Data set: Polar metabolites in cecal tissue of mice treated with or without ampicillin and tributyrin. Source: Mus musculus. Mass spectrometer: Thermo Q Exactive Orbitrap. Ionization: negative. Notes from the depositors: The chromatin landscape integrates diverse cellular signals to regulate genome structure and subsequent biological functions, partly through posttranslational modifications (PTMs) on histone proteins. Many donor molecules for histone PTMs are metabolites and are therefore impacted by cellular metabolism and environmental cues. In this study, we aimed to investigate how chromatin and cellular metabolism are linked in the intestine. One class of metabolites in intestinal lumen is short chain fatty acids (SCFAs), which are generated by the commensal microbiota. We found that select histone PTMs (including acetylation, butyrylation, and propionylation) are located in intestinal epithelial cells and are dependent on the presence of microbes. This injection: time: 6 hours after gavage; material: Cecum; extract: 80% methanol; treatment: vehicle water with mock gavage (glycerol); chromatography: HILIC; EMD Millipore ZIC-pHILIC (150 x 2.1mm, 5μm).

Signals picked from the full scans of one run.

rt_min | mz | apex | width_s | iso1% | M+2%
0.53 | 106.041 | 1.5e7 | 8 | 5 | -
0.53 | 107.036 | 2.2e6 | 8 | - | -
0.53 | 109.041 | 1.3e6 | 8 | - | -
0.53 | 110.036 | 9.6e5 | 8 | - | -
0.53 | 65.014 | 9.4e5 | 8 | - | -
0.53 | 132.057 | 8.8e5 | 8 | - | -
0.53 | 92.026 | 8.6e5 | 8 | - | -
0.53 | 145.052 | 7.6e5 | 8 | - | -
0.53 | 91.030 | 7.2e5 | 8 | - | -
0.53 | 68.014 | 6.0e5 | 8 | - | -
0.53 | 66.010 | 5.7e5 | 8 | - | -
0.53 | 133.052 | 5.2e5 | 8 | - | -
0.53 | 121.052 | 5.1e5 | 8 | - | -
1.33 | 106.041 | 9.9e6 | 12 | - | -
1.33 | 145.052 | 5.7e5 | 28 | 10 | -
1.46 | 61.988 | 7.4e5 | 18 | - | -
1.72 | 61.988 | 6.5e5 | 8 | - | -
1.88 | 865.503 | 2.2e7 | 15 | 53 | 29
1.88 | 841.503 | 2.6e6 | 15 | 53 | -
1.88 | 699.498 | 2.5e6 | 13 | 42 | -
1.88 | 701.513 | 2.2e6 | 11 | 42 | 12
1.88 | 723.498 | 1.7e6 | 11 | 44 | -
1.88 | 727.529 | 1.4e6 | 13 | 49 | 26
1.88 | 751.531 | 1.1e6 | 13 | 61 | 21
1.88 | 725.513 | 1.1e6 | 11 | 44 | -
1.88 | 489.278 | 6.7e5 | 13 | 29 | 7
1.92 | 465.304 | 5.5e7 | 20 | 29 | 3
1.92 | 817.503 | 6.4e6 | 15 | 49 | -
1.92 | 819.518 | 6.1e6 | 13 | 47 | 26
1.92 | 473.282 | 4.5e6 | 13 | 31 | 6
1.92 | 843.517 | 1.8e6 | 13 | 45 | -
1.92 | 653.302 | 1.7e6 | 22 | 37 | 10
1.92 | 793.502 | 1.5e6 | 22 | - | -
1.92 | 750.508 | 9.0e5 | 13 | - | -
1.92 | 776.524 | 7.8e5 | 13 | 43 | -
1.92 | 479.320 | 7.0e5 | 11 | 29 | -
1.92 | 839.487 | 7.0e5 | 13 | 59 | -
1.92 | 477.304 | 6.0e5 | 20 | 29 | -
1.92 | 794.536 | 5.6e5 | 22 | - | -
1.92 | 815.487 | 5.5e5 | 13 | 49 | -
1.92 | 791.486 | 5.0e5 | 20 | - | -
1.94 | 298.943 | 1.4e6 | 13 | 4 | 5
1.95 | 463.288 | 1.8e6 | 20 | 34 | -
2.06 | 265.148 | 1.7e7 | 11 | 13 | 4
2.06 | 106.041 | 7.6e6 | 22 | 6 | -
2.06 | 83.025 | 2.4e6 | 78 | - | -
2.06 | 279.163 | 2.0e6 | 13 | 14 | -
2.06 | 107.036 | 1.2e6 | 14 | - | -
2.06 | 65.014 | 8.5e5 | 7 | - | -
2.06 | 309.174 | 8.1e5 | 11 | 19 | -
2.06 | 82.041 | 7.1e5 | 33 | - | -
2.06 | 68.014 | 5.5e5 | 13 | - | -
2.06 | 65.998 | 5.5e5 | 13 | - | -
2.06 | 165.041 | 5.2e5 | 16 | - | -
2.07 | 681.297 | 1.2e7 | 12 | 39 | 10
2.07 | 697.293 | 4.3e6 | 12 | 37 | 10
2.07 | 661.505 | 6.2e5 | 11 | 49 | -
2.07 | 695.511 | 5.4e5 | 11 | 38 | -
2.07 | 663.521 | 5.4e5 | 11 | 36 | -
2.07 | 441.253 | 5.0e5 | 11 | 24 | 75
2.09 | 311.169 | 1.6e7 | 11 | 17 | 4
2.09 | 325.184 | 1.4e7 | 12 | 20 | 5
2.09 | 297.153 | 9.5e6 | 11 | 17 | 4
2.09 | 339.200 | 4.2e6 | 14 | 20 | 5
2.09 | 307.158 | 4.0e6 | 11 | 14 | 12
2.09 | 293.143 | 2.6e6 | 9 | 12 | 10
2.09 | 293.179 | 1.8e6 | 13 | 14 | 5
2.09 | 335.190 | 8.1e5 | 11 | 14 | 17
2.09 | 321.174 | 6.8e5 | 11 | 20 | 38
2.10 | 736.523 | 2.8e6 | 18 | 52 | -
2.10 | 655.422 | 2.3e6 | 14 | 41 | 10
2.10 | 481.299 | 2.1e6 | 14 | 33 | -
2.10 | 490.357 | 1.7e6 | 11 | 26 | -
2.10 | 446.331 | 1.2e6 | 11 | - | -
2.10 | 700.438 | 1.0e6 | 7 | 39 | -
2.10 | 462.326 | 9.3e5 | 9 | - | -
2.10 | 549.289 | 9.2e5 | 11 | 43 | -
2.10 | 686.421 | 9.1e5 | 11 | 43 | -
2.10 | 549.253 | 8.2e5 | 14 | - | -
2.10 | 840.554 | 7.2e5 | 5 | - | -
2.10 | 457.226 | 6.6e5 | 9 | - | -
2.10 | 640.400 | 6.3e5 | 11 | - | -
2.10 | 474.363 | 6.3e5 | 11 | 39 | -
2.10 | 672.406 | 5.1e5 | 7 | - | -
2.10 | 479.284 | 5.0e5 | 16 | - | -
2.12 | 275.169 | 1.2e6 | 9 | 18 | -
2.12 | 311.296 | 9.9e5 | 12 | 19 | -
2.12 | 72.989 | 8.3e5 | 7 | - | -
2.12 | 362.237 | 7.9e5 | 9 | 23 | -
2.12 | 390.268 | 7.8e5 | 9 | 20 | -
2.12 | 269.122 | 7.7e5 | 7 | 16 | -
2.12 | 388.253 | 5.9e5 | 11 | - | -
2.12 | 283.137 | 5.1e5 | 9 | - | -
2.13 | 747.518 | 6.0e7 | 10 | - | -
2.13 | 745.503 | 9.2e6 | 11 | - | -
2.13 | 769.503 | 3.4e6 | 20 | - | -
2.13 | 535.274 | 2.8e6 | 9 | 44 | -
2.13 | 551.269 | 2.7e6 | 10 | - | -
2.13 | 761.534 | 2.3e6 | 9 | 46 | 16
2.13 | 797.534 | 2.2e6 | 20 | 67 | -
2.13 | 537.290 | 1.2e6 | 12 | 31 | -
2.13 | 795.514 | 1.1e6 | 23 | 53 | -
2.13 | 733.503 | 1.1e6 | 10 | - | -
2.13 | 719.488 | 1.0e6 | 10 | - | -
2.13 | 778.539 | 9.6e5 | 23 | - | -
2.13 | 731.524 | 9.3e5 | 11 | 29 | -
2.13 | 447.333 | 8.7e5 | 14 | - | -
2.13 | 794.505 | 8.7e5 | 22 | - | -
2.13 | 499.364 | 8.1e5 | 11 | 30 | -
2.13 | 759.518 | 6.6e5 | 9 | - | -
2.13 | 565.284 | 6.5e5 | 11 | 42 | -
2.13 | 551.304 | 6.4e5 | 12 | 44 | -
2.15 | 283.264 | 7.1e7 | 12 | 19 | 2
2.15 | 403.306 | 3.0e7 | 16 | 24 | 4
2.15 | 303.233 | 1.8e7 | 12 | 22 | 3
2.15 | 327.233 | 6.1e6 | 10 | 20 | 3
2.15 | 374.245 | 3.6e6 | 12 | - | -
2.15 | 420.250 | 3.0e6 | 14 | 25 | 5
2.15 | 305.248 | 2.4e6 | 12 | 21 | -
2.15 | 116.929 | 1.6e6 | 9 | - | -
2.15 | 329.249 | 1.5e6 | 12 | 20 | -
2.15 | 331.264 | 1.3e6 | 12 | 20 | -
2.15 | 309.280 | 9.8e5 | 12 | 23 | -
2.15 | 307.264 | 8.5e5 | 12 | 22 | -
2.15 | 365.246 | 7.7e5 | 9 | 28 | -
2.15 | 399.275 | 5.1e5 | 14 | 24 | -
2.15 | 773.533 | 1.4e7 | 12 | - | -
2.15 | 641.573 | 6.3e6 | 10 | 43 | 10
2.15 | 771.517 | 5.2e6 | 12 | - | -
2.15 | 639.557 | 4.1e6 | 12 | 43 | -
2.15 | 687.579 | 4.0e6 | 12 | 50 | 10
2.15 | 723.595 | 3.8e6 | 10 | 46 | 11
2.15 | 715.610 | 2.0e6 | 10 | 47 | 14
2.15 | 656.501 | 1.4e6 | 12 | 60 | -
2.15 | 658.516 | 1.3e6 | 12 | 42 | 10
2.15 | 461.267 | 1.2e6 | 9 | 26 | -
2.15 | 866.555 | 1.2e6 | 21 | 45 | -
2.15 | 868.571 | 1.1e6 | 19 | 46 | -
2.15 | 633.510 | 1.0e6 | 12 | 54 | -
2.15 | 556.305 | 1.0e6 | 10 | 37 | -
2.15 | 605.406 | 8.2e5 | 7 | - | -
2.15 | 477.343 | 6.7e5 | 14 | 32 | -
2.15 | 678.485 | 6.3e5 | 10 | 55 | -
2.18 | 281.249 | 3.1e7 | 14 | 18 | -
2.18 | 279.233 | 2.3e7 | 12 | 19 | -
2.18 | 61.988 | 1.5e6 | 10 | - | -
2.18 | 301.217 | 1.4e6 | 12 | 23 | -
2.18 | 271.228 | 1.1e6 | 10 | 15 | -
2.18 | 269.249 | 9.9e5 | 14 | 27 | -
2.18 | 393.278 | 8.8e5 | 9 | 29 | 46
2.18 | 244.101 | 5.1e5 | 9 | - | -
2.18 | 613.542 | 1.5e7 | 12 | 41 | 8
2.18 | 774.543 | 1.3e7 | 12 | 56 | -
2.18 | 528.273 | 9.5e6 | 11 | 29 | -
2.18 | 695.565 | 7.2e6 | 10 | 41 | 10
2.18 | 611.526 | 5.8e6 | 10 | 39 | -
2.18 | 667.533 | 5.2e6 | 9 | 37 | 10
2.18 | 459.203 | 4.7e6 | 14 | 31 | 6
2.18 | 609.510 | 3.3e6 | 12 | 38 | -
2.18 | 659.547 | 3.1e6 | 10 | 41 | 30
2.18 | 552.273 | 3.0e6 | 10 | 31 | 11
2.18 | 637.542 | 2.4e6 | 10 | 37 | -
2.18 | 508.305 | 2.0e6 | 9 | 28 | -
2.18 | 694.568 | 1.8e6 | 10 | - | -
2.18 | 870.587 | 1.4e6 | 23 | 50 | -
2.18 | 449.312 | 1.3e6 | 14 | 28 | -
2.18 | 666.536 | 1.2e6 | 10 | - | -
2.18 | 760.528 | 1.1e6 | 12 | - | -
2.18 | 654.486 | 1.1e6 | 9 | 46 | -
2.18 | 794.570 | 9.2e5 | 12 | 36 | 20
2.18 | 554.291 | 7.5e5 | 12 | 39 | -
2.18 | 576.258 | 6.8e5 | 9 | - | -
2.18 | 542.289 | 6.3e5 | 10 | 38 | -
2.18 | 492.310 | 6.0e5 | 10 | - | -
2.18 | 544.341 | 5.6e5 | 11 | - | -
2.21 | 255.233 | 1.1e8 | 14 | 17 | 1
2.21 | 375.275 | 5.1e7 | 16 | 22 | 3
2.21 | 239.060 | 3.0e6 | 14 | - | -
2.21 | 277.217 | 1.6e6 | 14 | 19 | -
2.21 | 329.270 | 1.3e6 | 14 | 22 | -
2.21 | 223.028 | 9.2e5 | 14 | - | -
2.21 | 128.010 | 8.1e5 | 14 | - | -
2.21 | 347.244 | 6.6e5 | 14 | 28 | -
2.21 | 145.052 | 4.9e5 | 33 | - | -
2.21 | 748.527 | 5.9e7 | 12 | 46 | -
2.21 | 746.513 | 5.0e7 | 12 | - | -
2.21 | 772.529 | 1.9e7 | 11 | - | -
2.21 | 766.539 | 1.3e7 | 12 | 43 | 13
2.21 | 585.510 | 1.3e7 | 11 | 38 | 8
2.21 | 764.523 | 1.1e7 | 12 | 48 | -
2.21 | 790.538 | 6.9e6 | 12 | 47 | -
2.21 | 770.513 | 6.6e6 | 11 | - | -
2.21 | 788.523 | 6.2e6 | 12 | 53 | -
2.21 | 506.289 | 4.0e6 | 11 | 28 | -
2.21 | 744.498 | 3.5e6 | 11 | - | -
2.21 | 734.512 | 2.0e6 | 12 | 39 | -
2.21 | 630.486 | 1.8e6 | 11 | 44 | -
2.21 | 786.508 | 1.7e6 | 12 | 47 | -
2.21 | 504.273 | 1.1e6 | 12 | 35 | -
2.21 | 526.258 | 1.1e6 | 11 | 34 | -
2.21 | 583.495 | 8.7e5 | 12 | 47 | -
2.21 | 510.321 | 5.3e5 | 11 | - | -
2.24 | 253.217 | 4.8e6 | 14 | 19 | -
2.24 | 301.238 | 1.4e6 | 12 | 25 | -
2.24 | 170.021 | 5.2e5 | 12 | - | -
2.24 | 722.513 | 4.6e7 | 12 | 45 | 19
2.24 | 750.543 | 2.1e7 | 12 | 43 | 14
2.24 | 720.498 | 1.4e7 | 12 | 47 | -
2.24 | 762.508 | 1.2e7 | 11 | 48 | -
2.24 | 738.508 | 6.8e6 | 12 | 47 | -
2.24 | 854.592 | 5.5e6 | 19 | 51 | 23
2.24 | 740.524 | 4.3e6 | 12 | 47 | -
2.24 | 742.540 | 3.5e6 | 14 | 47 | 24
2.24 | 829.580 | 3.2e6 | 21 | - | -
2.24 | 726.545 | 2.9e6 | 14 | 43 | 16
2.24 | 698.514 | 2.5e6 | 12 | 39 | -
2.24 | 447.134 | 2.1e6 | 12 | 18 | -
2.24 | 700.529 | 1.9e6 | 12 | 44 | 11
2.24 | 736.492 | 1.8e6 | 12 | 58 | -
2.24 | 843.560 | 1.5e6 | 25 | - | -
2.24 | 694.482 | 1.5e6 | 11 | 48 | -
2.24 | 708.498 | 1.5e6 | 11 | 39 | 19
2.24 | 718.482 | 1.1e6 | 11 | - | -
2.24 | 760.493 | 9.1e5 | 12 | 39 | -
2.24 | 810.565 | 8.8e5 | 18 | 48 | -
2.24 | 732.497 | 8.1e5 | 12 | - | -
2.24 | 838.597 | 6.4e5 | 19 | 61 | -
2.24 | 696.497 | 5.7e5 | 11 | - | -
2.24 | 480.273 | 5.2e5 | 12 | - | -
2.24 | 706.483 | 5.0e5 | 11 | 43 | -
2.24 | 836.581 | 4.9e5 | 16 | 65 | -
2.27 | 241.217 | 9.7e5 | 12 | 15 | -
2.27 | 826.561 | 9.9e6 | 19 | 48 | -
2.27 | 852.576 | 3.4e6 | 19 | 47 | -
2.27 | 850.561 | 2.9e6 | 19 | 62 | -
2.27 | 714.509 | 1.8e6 | 12 | 44 | -
2.27 | 824.545 | 1.7e6 | 21 | - | -
2.27 | 716.524 | 7.4e5 | 14 | 35 | -
2.27 | 557.478 | 6.7e5 | 11 | 37 | -
2.27 | 469.332 | 5.2e5 | 14 | - | -
2.27 | 712.493 | 5.0e5 | 11 | 36 | -
2.27 | 814.597 | 5.0e5 | 18 | 34 | -
2.30 | 227.202 | 3.8e6 | 12 | 13 | -
2.30 | 293.212 | 1.0e6 | 16 | - | -
2.30 | 88.041 | 7.3e5 | 21 | - | -
2.30 | 269.212 | 7.2e5 | 21 | 19 | -
2.30 | 828.576 | 6.6e6 | 21 | - | -
2.30 | 830.592 | 6.0e6 | 21 | 46 | 24
2.30 | 842.555 | 2.7e6 | 28 | - | -
2.30 | 844.571 | 2.0e6 | 25 | 40 | -
2.30 | 782.534 | 4.9e5 | 11 | 51 | -
2.33 | 297.243 | 2.4e6 | 21 | 21 | -
2.33 | 299.259 | 1.9e6 | 14 | 22 | -
2.33 | 293.176 | 6.2e5 | 11 | 19 | -
2.33 | 802.561 | 1.7e7 | 21 | 49 | -
2.33 | 804.576 | 1.3e7 | 23 | 46 | 13
2.33 | 818.556 | 4.7e6 | 29 | 50 | -
2.33 | 820.571 | 3.4e6 | 32 | 43 | 13
2.33 | 776.545 | 2.7e6 | 18 | 49 | -
2.33 | 800.545 | 2.1e6 | 21 | 48 | -
2.33 | 846.587 | 1.5e6 | 30 | 45 | 25
2.33 | 825.548 | 8.7e5 | 19 | - | -
2.33 | 812.581 | 6.4e5 | 21 | - | -
2.33 | 788.582 | 6.3e5 | 25 | 43 | -
2.36 | 295.228 | 5.9e6 | 14 | 22 | -
2.36 | 555.273 | 2.0e6 | 14 | 33 | -
2.36 | 509.289 | 8.3e5 | 16 | 30 | -
2.36 | 455.353 | 7.8e5 | 18 | - | -
2.36 | 816.541 | 6.1e5 | 30 | 49 | -
2.36 | 816.577 | 5.0e5 | 21 | 69 | -
2.39 | 199.170 | 1.1e6 | 11 | 16 | -
2.39 | 531.273 | 6.3e5 | 14 | 30 | -
2.41 | 311.223 | 3.3e6 | 13 | 20 | 3
2.42 | 507.273 | 7.8e5 | 14 | 28 | -
2.42 | 778.558 | 5.2e5 | 22 | 49 | -
2.45 | 453.301 | 1.7e6 | 16 | 29 | -
2.45 | 483.273 | 1.1e6 | 14 | 26 | -
2.47 | 271.228 | 7.3e5 | 13 | 15 | -
2.48 | 834.528 | 7.4e6 | 20 | 61 | -
2.48 | 857.519 | 7.3e6 | 16 | 50 | -
2.48 | 810.530 | 4.3e6 | 20 | 49 | 25
2.48 | 855.504 | 1.4e6 | 16 | 55 | -
2.48 | 838.560 | 1.1e6 | 22 | 46 | -
2.50 | 171.139 | 3.1e6 | 13 | 12 | -
2.51 | 833.519 | 4.2e6 | 18 | - | -
2.51 | 861.549 | 1.7e6 | 18 | 50 | 18
2.54 | 808.513 | 5.5e5 | 18 | 40 | -
2.57 | 788.546 | 2.6e6 | 25 | 45 | -
2.57 | 786.530 | 2.0e6 | 20 | 47 | -
2.66 | 157.123 | 3.8e6 | 11 | 9 | -
2.66 | 469.296 | 2.0e6 | 23 | 33 | -
2.69 | 455.317 | 1.2e7 | 16 | 32 | 4
2.69 | 745.551 | 7.6e5 | 18 | 42 | -
2.69 | 505.354 | 5.9e5 | 23 | 32 | -
2.72 | 151.040 | 9.6e5 | 11 | 10 | -
2.72 | 270.117 | 5.5e5 | 11 | 16 | -
2.72 | 747.566 | 6.6e6 | 16 | 45 | 11
2.72 | 763.561 | 2.5e6 | 16 | 46 | 16
2.72 | 616.471 | 5.8e5 | 16 | 40 | -
2.75 | 106.041 | 4.4e6 | 36 | - | -
2.78 | 143.108 | 4.6e6 | 9 | 9 | -
2.78 | 485.291 | 2.2e6 | 14 | 32 | -
2.81 | 121.030 | 1.7e6 | 7 | 6 | -
2.81 | 351.218 | 5.3e5 | 11 | 21 | -
2.81 | 258.117 | 4.9e5 | 9 | 18 | -
2.81 | 584.357 | 1.1e7 | 11 | 31 | 7
2.81 | 612.331 | 1.5e6 | 9 | 29 | 17
2.81 | 604.326 | 7.9e5 | 11 | 32 | -
2.81 | 533.312 | 5.2e5 | 12 | 31 | -
2.81 | 522.356 | 5.0e5 | 12 | - | -
2.81 | 463.283 | 4.9e5 | 12 | - | -
2.83 | 389.270 | 3.2e6 | 7 | 26 | -
2.83 | 435.275 | 7.6e5 | 9 | - | -
2.83 | 281.131 | 7.1e5 | 7 | 42 | -
2.84 | 540.331 | 9.1e7 | 9 | 29 | 5
2.84 | 568.362 | 5.2e7 | 9 | 30 | 6
2.84 | 564.331 | 1.3e7 | 9 | 28 | -
2.84 | 566.347 | 1.1e7 | 9 | 31 | -
2.84 | 471.312 | 1.1e7 | 9 | 29 | -
2.84 | 524.278 | 9.0e6 | 9 | 33 | -
2.84 | 457.333 | 6.4e6 | 7 | 27 | -
2.84 | 462.299 | 4.5e6 | 9 | 33 | -
2.84 | 588.331 | 3.6e6 | 7 | 26 | -
2.84 | 487.307 | 3.3e6 | 9 | 40 | -
2.84 | 485.327 | 2.7e6 | 20 | 32 | -
2.84 | 501.322 | 2.6e6 | 11 | 30 | -
2.84 | 528.310 | 2.5e6 | 9 | 27 | -
2.84 | 498.290 | 2.4e6 | 7 | 23 | -
2.84 | 580.326 | 2.4e6 | 9 | 34 | -
2.84 | 554.346 | 2.2e6 | 9 | 32 | -
2.84 | 473.328 | 2.1e6 | 11 | 26 | -
2.84 | 582.342 | 2.1e6 | 11 | 34 | -
2.84 | 508.341 | 2.0e6 | 7 | 33 | -
2.84 | 487.344 | 1.3e6 | 9 | 24 | -
2.84 | 503.339 | 1.3e6 | 9 | 27 | -
2.84 | 447.312 | 1.2e6 | 9 | 35 | -
2.84 | 460.284 | 1.1e6 | 7 | 38 | -
2.84 | 781.563 | 1.0e6 | 5 | 37 | -
2.84 | 551.304 | 9.8e5 | 7 | 44 | -
2.84 | 512.269 | 9.6e5 | 9 | 23 | -
2.84 | 502.294 | 9.3e5 | 7 | - | -
2.84 | 526.351 | 8.6e5 | 9 | 30 | -
2.84 | 504.310 | 8.2e5 | 9 | 44 | -
2.84 | 492.346 | 8.0e5 | 9 | 28 | -
2.84 | 590.347 | 7.7e5 | 7 | - | -
2.84 | 563.268 | 7.7e5 | 9 | - | -
2.84 | 526.316 | 7.2e5 | 9 | 34 | -
2.84 | 503.301 | 6.6e5 | 9 | - | -
2.84 | 517.317 | 5.5e5 | 9 | 43 | -
2.84 | 495.331 | 5.4e5 | 9 | 37 | -
2.84 | 448.174 | 5.1e5 | 9 | - | -
2.84 | 449.291 | 5.1e5 | 9 | - | -
2.84 | 531.299 | 5.0e5 | 11 | - | -
2.86 | 391.285 | 3.1e7 | 7 | 27 | 4
2.86 | 407.280 | 1.3e7 | 9 | 26 | 3
2.86 | 115.076 | 6.8e6 | 7 | - | -
2.86 | 149.061 | 4.4e6 | 7 | 9 | -
2.86 | 437.291 | 3.8e6 | 7 | - | -
2.86 | 101.061 | 2.6e6 | 7 | - | -
2.86 | 405.265 | 2.6e6 | 7 | 28 | -
2.86 | 248.080 | 1.8e6 | 7 | 24 | -
2.86 | 237.124 | 1.6e6 | 9 | 13 | 6
2.86 | 242.176 | 1.4e6 | 7 | 15 | -
2.86 | 129.092 | 1.2e6 | 7 | - | -
2.86 | 145.087 | 1.2e6 | 7 | - | -
2.86 | 171.103 | 1.2e6 | 7 | 10 | -
2.86 | 271.061 | 1.1e6 | 9 | 16 | -
2.86 | 112.986 | 1.1e6 | 7 | - | -
2.86 | 329.233 | 1.1e6 | 7 | 16 | -
2.86 | 257.082 | 1.1e6 | 7 | 16 | -
2.86 | 282.138 | 1.0e6 | 7 | 34 | -
2.86 | 188.039 | 7.3e5 | 7 | - | -
2.86 | 257.140 | 6.5e5 | 7 | 14 | -
2.86 | 182.046 | 6.3e5 | 7 | - | -
2.86 | 129.056 | 6.3e5 | 7 | - | -
2.86 | 327.218 | 5.9e5 | 9 | 21 | -
2.86 | 159.103 | 5.6e5 | 7 | - | -
2.86 | 241.072 | 5.0e5 | 7 | - | -
2.86 | 157.087 | 5.0e5 | 7 | - | -
2.87 | 453.286 | 1.1e8 | 7 | 28 | 5
2.87 | 500.278 | 2.7e7 | 9 | 29 | -
2.87 | 480.310 | 1.7e7 | 7 | 26 | 5
2.87 | 451.270 | 1.6e7 | 7 | - | -
2.87 | 478.294 | 1.3e7 | 7 | 25 | -
2.87 | 556.326 | 1.3e7 | 11 | 29 | 6
2.87 | 599.320 | 1.2e7 | 7 | 29 | 6
2.87 | 452.278 | 1.1e7 | 7 | - | -
2.87 | 514.284 | 1.1e7 | 7 | 32 | -
2.87 | 799.573 | 9.5e6 | 7 | 54 | 17
2.87 | 593.335 | 7.2e6 | 7 | 44 | 10
2.87 | 524.300 | 7.1e6 | 9 | 26 | 28
2.87 | 783.579 | 6.3e6 | 7 | 54 | 14
2.87 | 464.315 | 6.0e6 | 9 | 33 | -
2.87 | 619.289 | 5.3e6 | 7 | 30 | -
2.87 | 591.319 | 4.9e6 | 7 | 31 | -
2.87 | 476.278 | 4.6e6 | 7 | 24 | -
2.87 | 571.289 | 4.4e6 | 7 | 25 | 5
2.87 | 815.568 | 4.3e6 | 7 | 53 | 17
2.87 | 438.294 | 3.9e6 | 5 | 27 | -
2.87 | 483.116 | 3.8e6 | 9 | 19 | -
